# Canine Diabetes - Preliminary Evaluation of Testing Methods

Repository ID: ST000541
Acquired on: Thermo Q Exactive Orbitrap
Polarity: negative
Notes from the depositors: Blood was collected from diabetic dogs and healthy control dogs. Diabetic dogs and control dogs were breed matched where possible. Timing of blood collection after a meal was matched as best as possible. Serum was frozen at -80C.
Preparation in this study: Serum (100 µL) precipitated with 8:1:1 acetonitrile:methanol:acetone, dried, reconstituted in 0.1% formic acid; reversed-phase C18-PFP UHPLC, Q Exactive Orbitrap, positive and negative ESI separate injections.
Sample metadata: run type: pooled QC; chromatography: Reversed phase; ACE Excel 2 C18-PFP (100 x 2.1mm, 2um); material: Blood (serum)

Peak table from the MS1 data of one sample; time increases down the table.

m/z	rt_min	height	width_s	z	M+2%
102.957	0.06	3.8e5	6	-	-
136.863	0.06	3.7e5	1	-	-
121.052	0.06	3.1e5	1	-	-
163.063	0.06	2.6e5	1	-	-
120.057	0.06	2.5e5	1	-	-
148.052	0.06	2.3e5	1	-	-
132.057	0.06	2.3e5	1	-	-
148.919	0.06	2.3e5	1	-	-
194.924	0.06	2.3e5	1	-	-
136.052	0.06	2.2e5	1	-	-
159.068	0.06	1.8e5	1	-	-
138.907	0.06	1.7e5	1	-	-
203.937	0.06	1.7e5	2	-	-
104.954	0.06	1.7e5	1	-	-
123.057	0.06	1.6e5	1	-	-
187.861	0.06	1.4e5	1	-	-
157.052	0.06	1.4e5	1	-	-
177.900	0.06	1.4e5	2	-	-
143.924	0.06	1.4e5	1	-	-
167.871	0.06	1.3e5	1	-	-
248.887	0.06	1.3e5	1	-	-
102.933	0.06	1.3e5	1	-	-
175.062	0.06	1.3e5	1	-	-
135.971	0.06	1.3e5	1	-	-
230.882	0.06	1.2e5	1	-	-
174.865	0.06	1.1e5	1	-	-
298.835	0.06	1.0e5	1	-	-
189.858	0.06	1.0e5	1	-	-
178.904	0.06	1.0e5	1	-	-
135.068	0.06	9.8e4	1	-	-
160.063	0.06	9.8e4	1	-	-
177.078	0.06	9.5e4	1	-	-
150.067	0.06	9.5e4	1	-	-
133.910	0.06	9.4e4	1	-	-
260.916	0.06	9.2e4	1	-	-
162.067	0.06	9.2e4	1	-	-
143.939	0.07	6.7e5	1	-	-
180.973	0.07	5.7e5	1	-	-
178.978	0.07	5.0e5	1	-	-
231.932	0.07	4.6e5	1	-	-
258.916	0.07	4.2e5	1	-	-
122.036	0.07	4.1e5	1	-	-
102.949	0.07	4.1e5	1	-	-
240.911	0.07	3.9e5	1	-	-
188.933	0.07	3.3e5	1	-	-
308.864	0.07	3.3e5	1	-	-
189.931	0.07	2.8e5	1	-	-
320.886	0.07	2.5e5	1	-	-
134.036	0.07	2.4e5	2	-	-
144.943	0.07	2.3e5	1	-	-
198.936	0.07	1.9e5	32	-	-
125.036	0.07	1.9e5	1	-	-
336.859	0.07	1.8e5	1	-	-
121.030	0.07	1.6e5	1	-	-
140.986	0.07	1.6e5	2	-	-
145.942	0.07	1.5e5	1	-	-
152.047	0.07	1.5e5	1	-	-
140.047	0.07	1.4e5	1	-	-
107.025	0.07	1.4e5	1	-	-
111.020	0.07	1.3e5	1	-	-
95.025	0.07	1.1e5	1	-	-
186.932	0.07	1.1e5	1	-	-
166.062	0.07	1.1e5	1	-	-
164.047	0.07	1.1e5	1	-	-
196.894	0.07	9.5e4	1	-	-
164.957	0.07	9.4e4	3	-	-
121.041	0.07	9.2e4	1	-	-
96.969	0.07	3.9e5	32	-	-
84.009	0.07	2.8e5	6	-	-
141.031	0.07	2.2e5	1	-	-
114.020	0.07	1.5e5	20	-	-
124.028	0.07	1.4e5	1	-	-
123.020	0.07	1.2e5	1	-	-
99.020	0.07	1.2e5	7	-	-
98.024	0.07	1.1e5	32	-	-
116.035	0.07	1.1e5	1	-	-
188.913	0.08	6.6e5	2	1	-
130.015	0.08	2.8e5	5	-	-
103.003	0.08	2.0e5	8	-	-
112.004	0.08	9.4e4	12	-	-
229.916	0.08	9.3e4	2	-	-
232.903	0.08	5.7e5	5	1	8
322.898	0.08	3.3e5	7	-	-
178.884	0.08	3.1e5	4	-	-
185.913	0.08	1.7e5	2	-	-
160.918	0.08	1.2e5	2	-	-
197.808	0.11	2.7e5	4	1	49
195.811	0.11	2.3e5	4	-	-
92.025	0.12	5.3e5	3	-	-
132.030	0.12	2.1e5	15	1	-
146.947	0.12	1.4e5	29	-	-
72.993	0.14	4.8e5	30	-	-
89.009	0.14	1.5e5	3	-	-
118.015	0.15	3.1e5	25	-	-
138.031	0.15	1.1e5	10	-	-
75.008	0.16	1.0e5	26	-	-
92.007	0.21	1.7e5	10	-	-
103.015	0.23	1.6e5	31	-	-
89.010	0.23	1.5e5	5	-	-
92.007	0.23	1.7e5	2	-	-
